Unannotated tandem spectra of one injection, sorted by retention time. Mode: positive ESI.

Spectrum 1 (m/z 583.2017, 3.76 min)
79.031 2
96.046 3
238.862 3
463.252 19
583.203 100

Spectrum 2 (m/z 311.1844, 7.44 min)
81.070 9
93.070 10
95.086 10
107.086 11
109.101 8
119.086 9
121.101 9
131.086 7
133.101 9
145.102 8
159.117 10
161.097 7
187.112 8
201.127 7
205.122 7
215.143 7
233.154 9
247.169 8
275.167 8
275.201 7
293.176 11
311.184 100

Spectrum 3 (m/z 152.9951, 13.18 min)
79.997 7
88.004 16
88.953 19
89.002 100
97.010 7
98.007 39
100.015 23
101.011 11
106.963 5
109.019 3
111.020 7
111.044 3
111.968 92
112.018 60
115.964 5
117.960 27
118.968 6
129.979 41
133.975 4
135.970 17
140.976 12
152.995 12

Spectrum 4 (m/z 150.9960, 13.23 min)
77.999 22
87.004 100
96.009 3
99.014 4
110.020 28
113.964 57
131.974 29

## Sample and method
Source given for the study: environmental samples
Acquired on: Q Exactive
Material: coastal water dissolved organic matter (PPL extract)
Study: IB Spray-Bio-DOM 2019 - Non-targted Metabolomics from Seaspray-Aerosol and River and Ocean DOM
